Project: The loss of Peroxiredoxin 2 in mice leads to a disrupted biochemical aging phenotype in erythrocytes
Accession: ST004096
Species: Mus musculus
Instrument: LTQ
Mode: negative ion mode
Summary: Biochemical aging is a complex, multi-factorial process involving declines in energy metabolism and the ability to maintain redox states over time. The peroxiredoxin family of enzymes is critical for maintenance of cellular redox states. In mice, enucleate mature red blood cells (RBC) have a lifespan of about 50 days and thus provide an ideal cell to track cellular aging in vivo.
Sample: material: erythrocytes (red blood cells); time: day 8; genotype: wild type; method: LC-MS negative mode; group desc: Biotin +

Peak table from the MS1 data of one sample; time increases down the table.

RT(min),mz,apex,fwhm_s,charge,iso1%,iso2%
5.13,436.4,2.2e3,2,-,-,-
5.13,156.2,2.1e3,4,-,-,-
5.13,467.3,1.4e3,3,-,-,-
5.13,554.8,9.8e2,3,-,-,-
5.13,565.5,9.6e2,2,-,-,-
5.14,383.3,4.8e3,2,-,-,-
5.14,517.4,2.7e3,2,1,45,-
5.14,494.1,1.6e3,4,-,-,-
5.14,510.3,1.4e3,4,-,-,-
5.14,867.9,1.4e3,3,-,-,-
5.14,750.2,1.2e3,3,-,-,-
5.14,263.2,8.7e3,2,-,-,-
5.14,848.0,3.2e3,9,-,-,-
5.14,712.2,3.1e3,2,1,50,-
5.14,204.3,2.4e3,2,-,-,-
5.14,465.2,1.6e3,8,-,-,-
5.14,528.6,1.5e3,2,-,-,-
5.14,453.4,1.2e3,7,-,-,-
5.14,506.9,9.7e2,3,-,-,-
5.15,310.3,1.2e4,3,-,-,-
5.15,376.1,4.7e3,2,-,-,-
5.15,501.2,2.5e3,2,-,-,-
5.15,510.9,1.7e3,4,-,-,-
5.15,735.3,1.5e3,4,-,-,-
5.15,492.9,1.5e3,3,-,-,-
5.15,352.2,1.2e3,3,-,-,-
5.15,778.5,1.0e3,3,-,-,-
5.16,285.3,9.4e3,2,-,-,-
5.16,362.1,3.1e3,5,-,-,-
5.16,398.7,2.7e3,5,-,-,-
5.16,276.5,2.6e3,3,-,-,-
5.16,493.2,1.6e3,5,-,-,-
5.16,659.2,1.6e3,3,-,-,-
5.16,647.5,1.0e3,3,-,-,-
5.17,111.2,4.9e3,7,-,-,-
5.17,244.2,2.8e3,16,-,-,-
5.17,425.3,2.4e3,7,-,-,-
5.17,429.2,2.3e3,6,-,-,-
5.17,525.1,1.9e3,2,-,-,-
5.17,479.1,1.6e3,3,-,-,-
